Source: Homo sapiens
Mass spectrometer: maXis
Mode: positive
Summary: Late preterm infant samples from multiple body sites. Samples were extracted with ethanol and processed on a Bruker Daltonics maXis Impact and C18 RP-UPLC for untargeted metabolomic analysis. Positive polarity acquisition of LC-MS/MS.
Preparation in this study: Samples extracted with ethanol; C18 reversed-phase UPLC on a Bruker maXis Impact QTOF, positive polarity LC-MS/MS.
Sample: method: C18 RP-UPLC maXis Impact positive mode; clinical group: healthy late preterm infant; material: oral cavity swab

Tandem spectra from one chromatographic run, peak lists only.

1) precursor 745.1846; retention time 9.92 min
117.092 6
380.246 5
409.271 12
438.296 5
467.312 8
496.332 6
505.335 6
679.470 7
737.512 7
745.186 100

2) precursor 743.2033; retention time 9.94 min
117.092 93
337.107 80
389.255 55
438.293 78
447.294 70
467.316 86
496.333 100
563.383 78
679.469 70
737.508 69

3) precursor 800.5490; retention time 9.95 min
99.081 8
115.077 7
117.092 11
157.125 10
447.298 11
563.383 8
621.428 9
744.859 12
745.187 13
800.547 100

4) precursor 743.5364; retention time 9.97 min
117.092 60
157.124 47
409.274 54
438.295 59
447.298 100
467.313 67
496.333 75
505.339 67
621.423 46
737.509 73

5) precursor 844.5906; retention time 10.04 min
117.092 4
175.134 4
186.126 4
389.254 5
447.298 5
505.337 5
563.382 4
621.422 6
679.464 5
844.591 100

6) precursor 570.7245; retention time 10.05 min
174.074 9
175.072 4
203.094 5
232.117 5
249.064 8
307.104 5
365.151 5
505.338 5
563.381 5
570.723 100

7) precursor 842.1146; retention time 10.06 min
117.092 85
157.123 63
175.135 75
389.255 67
447.297 100
505.337 92
563.378 80
621.423 79
679.469 86
737.512 64

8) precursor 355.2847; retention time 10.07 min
105.036 6
355.284 100

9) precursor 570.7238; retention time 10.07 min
174.074 10
175.071 4
203.096 4
233.112 4
249.065 8
261.137 4
365.147 6
447.294 6
505.341 5
570.726 100

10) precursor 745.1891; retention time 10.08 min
117.092 7
380.250 6
409.270 8
438.293 8
467.313 7
496.331 8
525.357 7
679.470 6
737.507 7
745.189 100

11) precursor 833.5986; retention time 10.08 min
115.077 52
117.092 100
157.122 50
175.134 86
389.253 73
447.297 80
505.340 75
563.382 68
679.466 57
830.070 65

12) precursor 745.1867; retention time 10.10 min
117.091 8
380.247 5
389.255 7
409.273 7
438.292 8
447.297 5
467.312 8
496.333 7
737.505 6
745.187 100

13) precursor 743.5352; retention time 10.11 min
117.092 60
409.272 64
438.291 100
447.301 58
467.315 68
496.336 58
505.340 56
563.380 63
679.467 63
737.513 61

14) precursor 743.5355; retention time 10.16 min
117.092 76
380.251 93
409.270 72
438.291 100
447.297 90
467.312 90
496.334 94
505.339 74
679.466 86
737.505 91

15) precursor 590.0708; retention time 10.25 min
174.074 4
203.096 4
204.092 2
232.114 3
307.103 3
389.252 4
447.297 3
505.341 4
563.381 4
590.071 100

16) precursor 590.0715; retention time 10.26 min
117.091 3
174.072 4
175.070 3
203.095 3
249.067 3
261.138 2
389.252 3
447.299 4
505.339 4
590.069 100

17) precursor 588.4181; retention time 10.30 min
117.095 33
174.073 54
203.094 70
232.110 43
233.113 49
380.243 35
389.252 57
447.293 100
505.345 49
563.378 43

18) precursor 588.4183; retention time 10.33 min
174.072 85
203.097 53
232.114 73
249.061 46
380.252 43
389.252 81
447.294 91
505.338 100
558.028 41
563.373 52

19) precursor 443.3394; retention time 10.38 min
177.027 5
179.069 5
259.035 12
315.099 3
333.110 6
389.172 8
441.318 4
443.337 100

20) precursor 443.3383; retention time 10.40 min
115.967 4
179.070 6
259.042 2
315.099 3
333.113 3
389.172 6
441.321 4
443.337 100

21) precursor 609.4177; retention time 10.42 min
174.073 3
203.095 4
249.065 4
261.136 3
389.250 4
409.269 4
447.292 7
505.338 6
563.377 7
609.418 100

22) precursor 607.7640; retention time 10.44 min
117.092 69
174.072 56
232.112 49
261.134 42
389.254 65
438.292 46
447.294 100
467.312 78
505.335 78
563.383 67

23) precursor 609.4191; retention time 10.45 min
117.093 4
174.074 5
232.113 3
389.254 5
409.273 3
447.295 8
496.336 3
505.335 4
563.378 3
609.419 100

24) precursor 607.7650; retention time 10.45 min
117.090 39
174.073 58
380.245 40
389.252 70
409.266 50
438.292 40
447.295 100
496.335 37
505.337 67
563.380 68

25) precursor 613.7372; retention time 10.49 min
174.072 22
203.095 14
209.033 16
232.114 13
249.062 15
563.378 19
610.088 53
610.422 100
610.754 37
611.088 14

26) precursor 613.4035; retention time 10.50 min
174.073 9
203.095 7
232.116 7
247.050 8
249.063 10
365.147 6
609.754 45
610.087 100
610.422 54
610.757 17

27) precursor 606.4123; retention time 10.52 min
117.093 43
174.074 38
203.095 46
232.114 46
389.254 72
409.269 45
438.290 40
447.297 100
505.338 68
563.382 56

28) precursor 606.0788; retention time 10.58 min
174.073 46
175.135 42
331.213 42
380.250 41
389.254 100
409.269 56
438.287 38
447.292 79
505.337 62
563.383 44

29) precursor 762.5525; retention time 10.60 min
117.093 72
380.243 66
409.273 63
447.301 95
467.317 100
525.358 70
563.381 62
583.400 76
679.463 66
737.511 70

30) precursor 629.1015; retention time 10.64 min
380.248 5
389.253 7
409.271 5
438.292 5
447.297 10
467.316 4
505.339 7
563.382 6
621.422 7
629.101 100

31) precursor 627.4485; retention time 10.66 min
117.093 38
203.093 35
380.251 32
389.253 48
409.270 56
447.295 91
505.339 51
563.381 57
621.419 51
624.038 100

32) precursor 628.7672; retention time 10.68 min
117.093 5
389.254 8
409.273 5
438.291 4
447.297 8
496.335 4
505.341 8
563.379 6
621.421 7
628.765 100

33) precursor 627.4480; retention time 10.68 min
117.092 46
389.254 98
409.268 67
438.291 47
447.296 100
467.310 54
505.338 89
563.382 79
621.423 90
624.040 69

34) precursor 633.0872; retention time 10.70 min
174.073 19
203.093 16
247.049 12
563.379 18
621.424 12
629.100 15
629.434 86
629.768 100
630.106 49
630.447 15

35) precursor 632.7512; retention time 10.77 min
174.074 8
203.094 7
563.383 6
621.422 10
628.770 6
629.100 57
629.434 100
629.770 59
630.104 20
630.438 7

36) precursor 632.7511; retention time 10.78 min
174.074 8
209.032 6
232.116 7
249.065 6
621.423 7
629.100 55
629.435 100
629.771 64
630.104 18
630.441 7

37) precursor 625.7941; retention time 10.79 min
389.253 13
438.291 9
447.296 12
505.337 12
540.013 12
563.381 9
621.424 11
622.034 64
623.035 100
624.037 17

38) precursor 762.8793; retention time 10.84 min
117.091 70
186.125 87
233.176 81
409.266 88
438.288 91
447.296 80
467.312 100
496.335 88
525.358 74
737.507 77

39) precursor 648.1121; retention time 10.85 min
175.135 6
337.106 79
338.110 7
389.250 7
409.270 9
447.294 9
505.337 6
563.374 9
621.421 6
648.112 100

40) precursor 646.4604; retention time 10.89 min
117.092 100
337.108 100
380.248 55
389.255 79
409.267 55
438.289 63
447.294 94
505.337 88
563.379 84
621.420 82

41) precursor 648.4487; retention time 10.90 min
117.092 5
337.107 27
389.255 9
438.289 5
447.296 7
467.312 6
505.340 8
563.378 7
621.422 7
648.448 100

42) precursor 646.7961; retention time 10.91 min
337.105 100
380.248 44
389.254 76
409.268 48
438.289 53
447.295 86
467.313 48
505.338 80
563.382 57
621.422 66

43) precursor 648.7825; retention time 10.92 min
337.106 37
380.248 9
389.254 12
409.270 11
438.291 10
447.296 17
505.339 15
563.380 11
621.421 13
648.783 100

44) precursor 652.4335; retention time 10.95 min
203.096 12
232.115 12
249.064 13
337.106 97
338.109 17
563.381 11
648.452 20
648.783 93
649.117 100
649.452 44

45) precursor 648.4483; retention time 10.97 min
337.107 12
389.253 8
409.270 5
438.290 6
447.295 11
467.312 6
505.338 7
563.382 7
621.422 8
648.447 100

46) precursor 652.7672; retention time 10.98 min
174.073 19
232.115 17
249.064 16
337.108 100
338.110 26
481.229 14
621.422 16
649.118 57
649.450 48
649.786 17

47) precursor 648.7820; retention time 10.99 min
337.107 24
380.250 9
389.254 15
409.272 12
438.290 9
447.295 14
505.338 13
563.381 12
621.422 12
648.783 100

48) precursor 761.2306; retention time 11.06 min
117.093 63
175.134 64
380.250 72
389.252 64
438.295 97
447.302 68
467.309 100
496.335 83
525.356 72
621.421 70

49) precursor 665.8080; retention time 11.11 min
117.090 57
380.247 56
389.253 100
438.292 65
447.296 100
467.308 54
496.333 56
505.339 63
563.378 82
621.421 72

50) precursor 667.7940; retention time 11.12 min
117.092 8
175.135 7
389.254 8
409.272 8
447.294 12
467.310 10
505.341 8
563.381 13
621.429 8
667.794 100

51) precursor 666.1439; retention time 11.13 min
117.092 93
380.245 57
389.253 92
409.268 59
438.290 60
447.298 100
496.333 66
505.337 95
563.382 74
621.423 73

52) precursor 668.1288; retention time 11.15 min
380.250 10
389.253 15
409.269 12
438.292 16
447.298 18
496.331 8
505.337 14
563.380 10
621.420 13
668.129 100

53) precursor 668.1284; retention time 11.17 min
380.249 10
389.251 12
409.268 11
438.290 11
447.294 15
467.314 14
505.338 16
563.381 11
621.421 11
668.131 100

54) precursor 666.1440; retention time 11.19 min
117.092 51
175.133 48
380.250 54
389.253 70
409.270 67
438.291 54
447.297 100
505.337 63
563.382 62
621.422 74

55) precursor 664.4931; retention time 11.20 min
117.091 57
175.134 55
389.252 73
409.270 57
438.290 58
447.295 100
467.312 63
505.336 85
563.378 65
621.420 63

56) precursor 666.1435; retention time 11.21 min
117.092 61
380.248 60
389.253 72
409.269 61
438.290 75
447.296 100
467.311 49
505.336 79
563.379 81
621.421 76

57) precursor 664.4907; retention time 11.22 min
117.092 67
380.248 69
389.253 77
409.269 71
438.290 79
447.295 100
467.313 67
505.338 97
563.380 74
621.422 88

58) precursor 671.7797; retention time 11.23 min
174.074 9
203.094 9
249.063 8
307.106 8
621.425 7
667.793 15
668.130 100
668.464 79
668.798 41
669.132 11

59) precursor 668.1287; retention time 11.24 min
380.249 10
389.253 14
409.269 9
438.291 12
447.295 16
467.314 12
505.337 12
563.379 11
621.423 13
668.131 100

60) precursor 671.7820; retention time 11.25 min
174.073 7
203.095 8
204.091 7
232.115 7
667.797 16
668.131 100
668.465 89
668.800 44
669.135 13
669.470 6

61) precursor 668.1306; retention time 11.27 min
117.092 9
389.252 13
409.270 12
438.290 12
447.296 16
467.313 10
505.338 12
563.379 11
621.423 12
668.131 100

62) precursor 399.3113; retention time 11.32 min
115.963 4
116.972 4
133.975 5
191.144 4
248.078 4
271.112 4
344.664 3
352.680 17
353.677 3
399.310 100

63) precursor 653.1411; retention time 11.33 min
87.045 5
108.086 15
117.092 11
157.122 8
166.128 6
175.134 7
233.177 6
337.107 100
338.108 20
389.253 6

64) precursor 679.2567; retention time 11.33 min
337.107 48
338.110 11
365.138 100
366.141 21
447.293 5
676.791 4
677.122 11
677.456 5

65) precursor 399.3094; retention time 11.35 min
115.964 6
116.972 4
133.974 4
147.117 2
248.074 4
264.103 5
352.682 12
353.184 3
397.300 3
399.310 100

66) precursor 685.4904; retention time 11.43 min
117.091 100
175.133 66
389.251 76
409.270 79
438.293 80
447.296 97
505.335 85
563.378 57
621.426 69
679.464 81

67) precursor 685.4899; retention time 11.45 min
117.092 82
380.245 80
389.254 78
409.271 87
447.295 95
467.312 78
505.337 100
563.379 74
621.420 75
679.464 85

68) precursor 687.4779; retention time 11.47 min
117.092 9
389.254 10
409.269 14
438.293 14
447.296 15
467.310 10
563.380 10
621.416 12
679.465 17
687.477 100

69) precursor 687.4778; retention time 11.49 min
389.252 12
409.271 13
438.291 13
447.296 14
467.310 13
496.335 10
505.338 13
563.379 12
679.466 15
687.478 100

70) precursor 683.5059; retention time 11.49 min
117.092 100
175.134 79
389.254 75
438.288 82
447.295 97
496.332 77
505.339 100
563.380 88
621.423 79
679.461 87

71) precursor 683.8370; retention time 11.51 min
117.091 64
175.134 69
389.253 86
409.271 74
438.289 75
447.294 100
505.338 85
563.378 74
621.421 87
679.463 75

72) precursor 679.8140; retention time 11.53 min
117.092 26
337.107 44
365.138 100
366.142 20
389.255 22
438.289 17
447.297 22
505.338 17
563.378 22
621.423 17

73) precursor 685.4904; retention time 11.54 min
117.093 64
389.254 70
409.269 61
438.291 78
447.295 100
467.312 63
505.337 80
563.378 63
621.423 81
679.465 86

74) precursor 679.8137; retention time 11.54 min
117.091 21
337.105 44
365.137 100
366.140 21
389.252 22
409.269 21
438.290 22
447.297 32
505.338 26
621.424 22

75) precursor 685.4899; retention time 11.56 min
117.091 64
389.253 79
409.269 66
438.291 78
447.294 100
467.312 85
505.336 83
563.380 77
621.422 76
679.464 84

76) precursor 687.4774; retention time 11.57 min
409.271 12
438.290 13
447.295 15
467.312 12
496.333 11
505.336 12
563.379 11
621.423 12
679.463 13
687.477 100

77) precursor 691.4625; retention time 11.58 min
232.115 15
261.137 14
423.187 10
621.419 12
679.466 10
687.473 24
687.810 100
688.143 61
688.483 28
688.809 11

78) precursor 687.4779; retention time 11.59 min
389.254 12
409.269 11
438.291 14
447.294 13
467.312 13
505.336 10
563.377 10
621.423 11
679.463 14
687.476 100

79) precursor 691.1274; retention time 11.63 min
447.298 4
563.374 4
621.418 6
679.463 4
687.144 16
687.475 100
687.811 77
688.143 40
688.478 9
688.819 3

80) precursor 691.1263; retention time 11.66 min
203.094 5
232.115 4
249.064 4
621.420 5
687.145 19
687.476 100
687.811 75
688.147 43
688.481 17
688.802 4

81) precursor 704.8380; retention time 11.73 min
175.133 15
365.138 100
366.139 14
438.288 16
447.293 13
467.311 11
496.332 11
505.336 17
563.377 12
621.421 12

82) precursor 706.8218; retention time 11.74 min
186.126 9
365.137 76
366.139 16
389.255 9
409.268 10
438.288 14
447.294 13
563.382 9
621.423 13
706.824 100

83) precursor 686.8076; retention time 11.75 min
389.253 8
409.269 7
438.291 7
447.298 10
467.309 7
496.332 7
505.336 10
563.382 8
679.462 8
686.807 100

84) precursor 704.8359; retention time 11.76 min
117.092 34
365.137 100
389.251 28
409.269 23
438.287 33
447.292 48
467.811 23
525.354 23
621.423 29
679.459 28

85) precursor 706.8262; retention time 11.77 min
117.092 13
365.138 57
366.140 12
409.267 13
438.291 16
447.295 12
467.313 14
621.421 12
679.468 12
706.823 100

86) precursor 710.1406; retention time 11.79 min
365.136 46
366.141 10
706.144 8
706.489 85
706.744 4
706.825 100
707.157 64
707.491 21
707.822 7
708.168 3

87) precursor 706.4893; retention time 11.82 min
365.138 17
389.253 6
409.271 6
438.292 8
447.293 8
467.311 7
505.337 6
563.377 7
679.463 7
706.488 100

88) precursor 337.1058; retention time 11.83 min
335.182 14
337.105 100

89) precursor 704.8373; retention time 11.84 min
365.138 100
389.253 87
409.269 61
438.292 72
447.294 83
467.310 60
505.339 63
563.379 62
621.419 70
679.464 72

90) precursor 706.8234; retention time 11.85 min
365.137 19
389.251 9
409.269 12
438.288 12
447.295 13
467.311 12
496.332 9
505.335 9
679.465 9
706.823 100

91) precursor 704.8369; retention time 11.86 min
365.137 100
389.251 68
409.268 64
438.289 83
447.294 93
467.312 62
505.334 62
563.380 69
621.421 72
679.465 72

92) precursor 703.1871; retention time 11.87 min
365.136 68
389.252 73
409.269 87
438.291 96
447.294 91
467.310 100
496.333 94
505.337 77
621.419 77
679.460 88

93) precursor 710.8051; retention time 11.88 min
365.137 48
366.142 18
367.141 5
679.460 9
706.484 5
706.826 15
707.159 100
707.491 62
707.826 21
708.152 6

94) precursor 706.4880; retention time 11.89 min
365.137 10
389.250 5
409.269 7
438.292 7
447.295 8
467.310 6
563.380 6
621.419 6
679.464 7
706.489 100

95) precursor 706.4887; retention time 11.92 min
365.137 9
389.251 6
409.271 6
438.290 7
447.294 7
467.310 7
505.336 6
621.420 5
679.462 6
706.488 100

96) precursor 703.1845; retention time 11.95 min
380.247 65
389.252 76
409.267 74
438.289 99
447.294 100
467.309 86
496.334 64
505.335 74
621.418 67
679.461 72

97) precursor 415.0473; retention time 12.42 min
105.033 45
149.060 100
150.066 10
150.982 11
168.997 5
195.009 11
212.985 15
238.999 21
265.013 6
283.026 24

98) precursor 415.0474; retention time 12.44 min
105.034 34
149.060 100
150.064 7
150.985 11
195.009 6
212.983 8
230.996 5
239.000 19
265.017 3
283.027 22

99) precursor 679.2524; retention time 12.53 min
337.104 52
338.108 10
365.135 100
366.138 18
